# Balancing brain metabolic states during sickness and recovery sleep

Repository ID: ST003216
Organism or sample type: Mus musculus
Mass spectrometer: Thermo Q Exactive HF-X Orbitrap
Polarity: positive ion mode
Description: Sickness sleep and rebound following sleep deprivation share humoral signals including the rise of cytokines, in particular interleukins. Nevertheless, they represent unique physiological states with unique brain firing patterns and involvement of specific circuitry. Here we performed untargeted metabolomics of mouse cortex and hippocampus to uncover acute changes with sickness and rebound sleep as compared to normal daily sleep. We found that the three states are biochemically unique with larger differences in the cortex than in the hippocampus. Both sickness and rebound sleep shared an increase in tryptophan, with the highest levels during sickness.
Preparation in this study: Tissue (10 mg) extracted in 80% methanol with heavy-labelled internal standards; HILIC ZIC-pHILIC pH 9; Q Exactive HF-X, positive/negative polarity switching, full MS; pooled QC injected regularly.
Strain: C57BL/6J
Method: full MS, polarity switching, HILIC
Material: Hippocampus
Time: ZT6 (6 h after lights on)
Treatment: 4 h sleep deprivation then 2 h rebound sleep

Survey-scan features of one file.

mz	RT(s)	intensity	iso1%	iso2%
190.0498	402	6.8e5	-	-
155.0104	402	6.4e5	-	-
140.1433	403	2.2e6	-	-
234.0769	404	2.0e6	9	6
175.0713	404	1.6e6	-	-
112.0504	405	3.5e6	-	-
204.1230	405	2.7e6	-	-
261.1442	405	7.9e5	-	-
158.0448	405	6.3e5	-	-
98.0713	405	4.8e5	-	-
246.1302	406	3.9e6	21	-
122.0811	406	2.2e6	-	-
491.2529	408	2.4e6	21	-
245.1606	408	1.4e6	10	-
464.1692	408	3.1e5	-	-
135.1015	409	3.0e6	-	-
86.0600	409	1.3e6	-	-
144.0808	411	8.9e5	-	-
487.1778	411	8.5e5	27	-
126.0549	411	7.3e5	-	-
416.1844	411	3.6e5	-	-
239.1388	412	4.5e6	-	-
455.1801	412	9.6e5	20	-
227.0789	412	6.4e5	-	-
132.0807	412	4.3e5	-	-
130.0651	412	3.6e5	-	-
146.0600	413	1.4e6	8	-
159.0916	413	6.5e5	-	-
295.1285	413	4.1e5	-	-
409.1865	413	3.6e5	-	-
170.0600	413	3.5e5	-	-
204.0867	414	5.4e6	7	3
186.0761	414	2.0e6	9	-
144.0655	414	7.0e5	-	-
168.0656	414	3.0e5	-	-
212.0892	415	1.0e6	-	-
126.0548	415	7.9e5	-	-
205.0902	415	4.5e5	-	-
218.1134	415	4.2e5	-	-
203.1027	415	3.5e5	-	-
222.0971	417	1.5e6	-	-
245.0766	418	3.3e6	10	-
209.0557	418	1.2e6	-	-
124.0999	418	1.1e6	-	-
313.9828	418	1.0e6	-	-
212.1208	418	9.1e5	-	-
435.2080	418	3.6e5	-	-
179.0451	418	3.5e5	-	-
244.1290	418	3.0e5	-	-
282.0830	419	8.0e5	-	-
125.0362	419	7.2e5	-	-
155.0450	419	5.2e5	-	-
72.0808	421	1.5e6	-	-
247.1286	421	3.4e5	-	-
125.0709	422	3.0e6	-	-
148.0968	422	1.5e6	-	-
208.0451	422	4.9e5	-	-
204.0532	423	5.6e5	-	-
235.0923	424	4.3e5	-	-
174.1600	424	3.5e5	-	-
128.1069	426	6.1e6	-	-
135.1015	426	3.5e6	-	-
152.0567	426	2.0e6	-	-
115.0946	426	7.4e5	-	-
103.0502	426	3.9e5	-	-
176.1281	426	3.6e5	-	-
186.1852	426	3.5e5	-	-
319.1133	427	4.5e6	12	-
183.0434	427	1.1e6	-	-
212.1193	427	9.3e5	-	-
126.0549	427	4.1e5	-	-
203.1390	428	1.2e6	10	-
118.0884	428	9.7e5	-	-
118.0965	428	8.1e5	-	-
118.0827	428	3.6e5	-	-
212.1009	429	1.3e6	-	-
367.1429	429	5.1e5	-	-
241.1787	429	4.7e5	-	-
140.0681	429	3.7e5	-	-
198.0972	429	3.2e5	-	-
119.0896	430	6.5e6	2	-
123.0967	430	1.3e6	-	-
254.0802	430	1.1e6	-	-
212.1207	430	1.0e6	-	-
166.0723	430	1.0e6	-	-
133.0607	430	9.7e5	-	-
115.0501	430	5.6e5	-	-
235.1651	430	4.0e5	-	-
244.0942	431	5.0e6	7	-
212.0983	431	2.9e6	-	-
194.1022	431	2.0e6	5	-
84.0808	431	1.3e6	-	-
212.1023	431	1.0e6	-	-
203.1027	431	3.4e5	-	-
159.1128	431	3.3e5	-	-
212.0893	432	1.3e6	-	-
212.0695	432	9.8e5	-	-
717.0601	432	8.8e5	-	-
153.0757	432	6.4e5	-	-
170.1022	432	4.5e5	-	-
198.9532	432	4.2e5	-	-
274.0756	432	4.1e5	-	-
117.0546	432	4.1e5	-	-
378.1324	432	3.9e5	-	-
99.0440	432	3.2e5	-	-
179.0405	432	3.2e5	-	-
160.0968	433	2.6e6	7	-
210.0609	433	2.6e6	7	-
713.0660	433	1.9e6	21	86
711.0690	433	1.6e6	18	-
709.0720	433	8.9e5	-	-
335.1096	433	8.6e5	-	-
338.0497	433	3.8e5	-	-
258.1082	433	3.7e5	-	-
180.0867	433	3.0e5	-	-
177.0435	433	3.0e5	-	-
124.0871	435	6.2e6	-	-
202.1801	435	4.5e6	-	-
137.0458	435	3.5e6	-	-
125.0709	435	3.1e6	-	-
135.1015	435	3.0e6	-	-
112.0869	435	2.8e6	-	-
156.0721	435	1.9e6	-	-
101.0710	435	1.7e6	-	-
139.1190	435	1.5e6	-	-
83.0603	435	1.4e6	-	-
126.0661	435	1.2e6	-	-
137.0809	435	9.7e5	-	-
112.0505	435	9.2e5	-	-
151.0974	435	7.7e5	-	-
205.0972	435	6.8e5	-	-
188.0706	435	6.7e5	-	-
95.0604	435	6.0e5	-	-
99.0553	435	5.1e5	-	-
228.0714	435	5.0e5	-	-
174.0397	435	4.9e5	-	-
132.0767	435	4.9e5	-	-
166.0862	435	4.7e5	-	-
719.0574	435	4.7e5	-	-
340.0466	435	4.0e5	-	-
86.0964	435	3.7e5	-	-
111.0553	435	3.7e5	-	-
162.0760	436	1.5e6	-	-
212.0901	436	1.2e6	-	-
168.0688	436	5.2e5	-	-
282.1461	437	1.8e6	9	-
155.0103	437	1.2e6	-	-
212.1193	437	9.4e5	-	-
122.0952	438	1.1e6	-	-
117.0675	438	9.1e5	-	-
327.1579	440	2.5e6	15	5
231.1337	440	9.8e5	-	-
122.0897	440	4.1e5	-	-
194.0479	440	3.3e5	-	-
240.1088	441	7.8e5	-	-
116.4349	441	4.2e5	-	-
115.7077	441	3.5e5	-	-
237.1474	442	1.1e6	-	-
157.0971	442	6.4e5	-	-
309.1474	442	3.2e5	-	-
161.0960	442	3.2e5	-	-
162.1122	444	3.1e6	-	-
121.0873	444	1.6e6	-	-
117.0675	444	1.5e6	-	-
333.1716	444	1.3e6	-	-
243.1612	444	4.0e5	-	-
198.0888	445	2.2e6	7	-
134.1175	445	1.5e6	-	-
116.0659	446	6.0e5	-	-
119.0895	446	5.3e5	-	-
166.1074	446	3.1e5	-	-
116.0761	446	3.0e5	-	-
366.1323	446	2.9e5	-	-
231.1701	447	4.2e6	12	-
125.0708	447	2.9e6	-	-
190.1436	447	1.2e6	-	-
100.0756	448	1.3e6	-	-
83.0603	448	1.2e6	-	-
124.0870	449	5.0e6	-	-
141.9991	449	1.2e6	-	-
213.0155	449	6.6e5	-	-
147.0764	449	4.9e5	-	-
164.9947	449	3.8e5	-	-
192.0654	451	1.4e6	10	-
423.1822	451	1.1e6	-	-
391.9599	451	3.2e5	-	-
146.0600	451	3.1e5	-	-
152.0567	453	3.9e6	-	-
177.0546	453	1.1e6	-	-
228.0864	453	4.6e5	-	-
786.1635	454	5.3e5	36	-
204.0979	454	3.5e5	-	-
199.0366	455	2.7e6	6	-
302.0994	455	3.6e5	-	-
158.0925	455	3.4e5	-	-
284.0986	456	6.3e6	12	-
128.1069	456	4.7e6	-	-
247.1651	456	4.2e6	14	-
146.1175	456	4.1e6	-	-
189.1233	456	3.8e6	10	-
162.0764	456	6.1e5	-	-
306.0806	456	3.2e5	-	-
203.0525	457	2.7e6	-	-
86.0600	457	1.5e6	-	-
143.0815	457	1.2e6	-	-
190.0821	457	4.8e5	-	-
127.0389	457	4.3e5	-	-
145.0495	457	4.2e5	-	-
195.1226	457	3.7e5	-	-
162.0946	458	2.1e6	-	-
145.0995	458	1.9e6	-	-
198.0972	458	1.6e6	-	-
180.0866	458	1.4e6	-	-
143.1066	458	1.0e6	-	-
85.0284	458	8.7e5	-	-
247.1286	458	7.2e5	-	-
116.1433	458	4.5e5	-	-
107.0855	458	3.9e5	-	-
84.0807	458	3.2e5	-	-
315.1579	459	8.1e5	-	-
350.1206	459	5.2e5	-	-
391.2836	459	5.1e5	-	-
463.1455	459	5.1e5	-	-
176.0916	459	5.0e5	-	-
108.0807	459	3.7e5	-	-
418.1564	459	3.0e5	-	-
138.0823	460	5.6e6	8	-
102.0913	460	2.2e6	-	-
103.0389	460	1.6e6	-	-
616.1758	460	4.9e5	-	-
225.1312	460	3.6e5	-	-
123.0439	462	5.8e6	-	-
162.7141	462	7.1e5	-	-
161.5138	462	6.7e5	-	-
325.0345	462	3.8e5	-	-
155.0702	462	3.8e5	-	-
162.1163	463	6.1e6	-	-
163.1095	463	2.3e6	-	-
269.0393	463	1.6e6	-	-
134.0811	463	1.6e6	-	-
162.1043	463	1.5e6	-	-
162.1215	463	1.4e6	-	-
162.1197	463	1.2e6	-	-
212.0697	463	9.9e5	-	-
173.0208	463	7.3e5	-	-
133.0607	463	5.9e5	-	-
213.0921	463	5.1e5	-	-
182.0771	463	4.1e5	-	-
260.0580	463	3.0e5	-	-
419.3147	463	3.0e5	-	-
162.1155	464	4.7e6	9	90
98.9841	464	2.4e6	-	-
127.0759	464	2.2e6	-	-
428.1310	464	1.6e6	22	-
275.1346	464	1.6e6	15	-
149.0507	464	1.3e6	-	-
212.0890	464	1.2e6	-	-
194.1175	464	9.7e5	-	-
430.1376	464	8.2e5	-	-
121.0647	464	7.3e5	-	-
393.1684	464	7.0e5	-	-
118.0650	464	7.0e5	-	-
199.1691	464	6.4e5	-	-
373.1817	464	5.6e5	-	-
369.2128	464	4.9e5	-	-
219.1339	464	4.4e5	-	-
285.0133	464	4.1e5	-	-
120.0718	464	3.5e5	-	-
363.1543	464	3.4e5	-	-
167.0612	465	5.9e6	9	-
130.0675	465	5.2e6	-	-
119.0491	465	3.3e6	11	-
147.0440	465	3.2e6	7	-
125.0507	465	3.0e6	-	-
162.1174	465	2.8e6	15	-
91.0542	465	2.7e6	-	-
156.0742	465	2.1e6	-	-
172.1695	465	1.9e6	-	-
121.0558	465	1.3e6	-	-
438.1580	465	1.3e6	-	-
95.0491	465	1.1e6	-	-
101.0693	465	9.9e5	-	-
84.0443	465	8.3e5	-	-
93.0609	465	7.6e5	-	-
140.0107	465	5.4e5	-	-
97.0558	465	5.0e5	-	-
124.0474	465	4.9e5	-	-
395.1753	465	4.2e5	-	-
129.0640	465	3.8e5	-	-
137.0597	465	3.6e5	-	-
331.0018	465	3.2e5	-	-
123.0714	465	3.0e5	-	-
191.1049	466	4.2e6	-	-
98.0777	466	1.2e6	-	-
213.0947	466	1.0e6	-	-
115.0865	466	6.0e5	-	-
403.1957	466	5.8e5	-	-
329.0047	466	5.5e5	-	-
365.1612	466	3.7e5	-	-
230.1399	466	3.1e5	-	-
210.0795	466	3.0e5	-	-
166.0532	467	3.7e6	7	-
134.1175	467	9.8e5	-	-
446.1195	467	4.0e5	-	-
119.0855	467	3.9e5	-	-
183.0782	467	3.5e5	-	-
130.1590	468	2.1e6	11	-
212.0893	468	1.3e6	-	-
147.1145	468	3.1e5	-	-
276.1438	469	3.2e6	14	-
130.0675	469	3.0e6	-	-
250.0507	469	8.6e5	-	-
344.0905	469	5.7e5	-	-
279.1184	469	5.7e5	-	-
87.0440	469	4.4e5	-	-
172.0669	471	4.9e6	-	-
124.0869	471	4.6e6	-	-
122.0811	471	4.6e6	-	-
192.0502	471	3.1e6	-	-
224.1279	471	2.7e6	-	-
144.1018	471	6.6e5	-	-
176.9711	472	1.9e6	-	-
262.1282	474	6.7e5	-	-
192.0501	475	3.7e6	-	-
234.0769	475	2.8e6	-	-
90.0913	475	1.5e6	-	-
201.0158	475	3.8e5	-	-
122.0843	476	1.0e6	-	-
217.1544	476	7.9e5	-	-
112.0869	476	3.4e5	-	-
205.0682	478	4.8e6	6	-
246.1446	478	8.0e5	-	-
183.0863	480	3.4e6	-	-
125.0710	480	2.6e6	-	-
200.1127	480	8.6e5	-	-
129.0545	480	7.7e5	-	-
101.0709	480	4.5e5	-	-
111.0440	480	4.4e5	-	-
147.0652	480	4.1e5	-	-
204.1230	480	3.4e5	-	-
378.1500	480	3.4e5	-	-
282.1193	481	5.0e6	12	-
165.0757	481	4.0e5	-	-
70.0651	481	3.8e5	-	-
219.0975	481	3.6e5	-	-
220.1905	482	1.0e6	-	-
150.0775	482	5.6e5	-	-
272.1338	482	3.7e5	-	-
350.1012	483	1.2e6	9	-
212.0895	483	1.2e6	-	-
248.1126	483	1.1e6	-	-
180.0866	483	7.8e5	-	-
124.0869	484	4.8e6	-	-
135.1015	484	3.3e6	-	-
86.0600	484	1.7e6	-	-
151.0389	485	4.6e5	-	-
203.1390	485	3.5e5	-	-
413.1761	486	3.3e6	14	4
322.1064	486	2.8e6	10	5
348.0689	486	1.9e6	11	-
121.0284	486	1.5e6	-	-
423.1823	486	9.7e5	18	-
543.1826	486	8.9e5	22	-
197.0445	486	7.6e5	-	-
196.0605	486	4.4e5	-	-
356.0907	486	3.6e5	-	-
250.0920	486	3.5e5	-	-
232.0814	486	3.3e5	-	-
77.5269	486	3.3e5	-	-
215.0546	486	3.0e5	-	-
641.2006	488	1.3e6	31	-
256.0813	488	1.1e6	17	-
214.0708	488	5.6e5	-	-
261.1191	488	3.3e5	-	-
619.2186	488	3.1e5	-	-
212.0895	489	1.1e6	-	-
314.0842	489	1.1e6	12	-
112.0757	489	6.8e5	-	-
132.0655	489	5.5e5	-	-
395.1657	489	3.9e5	-	-
210.0609	490	3.5e6	6	-
122.0844	490	4.9e5	-	-
176.1281	490	3.3e5	-	-
351.1129	490	3.2e5	-	-
193.0537	491	4.1e5	-	-
176.9712	492	2.2e6	-	-
350.1206	492	8.4e5	-	-
212.1025	492	7.9e5	-	-
203.0526	492	7.4e5	-	-
265.0723	492	3.1e5	-	-
124.0870	493	4.7e6	-	-
176.0917	493	1.5e6	-	-
362.1011	493	8.4e5	-	-
146.9803	493	8.4e5	-	-
210.0609	494	3.1e6	-	-
115.0753	494	6.5e5	-	-
148.0604	494	5.9e5	-	-
204.0867	494	3.0e5	-	-
176.9712	495	2.6e6	-	-
385.1284	495	2.4e6	16	-
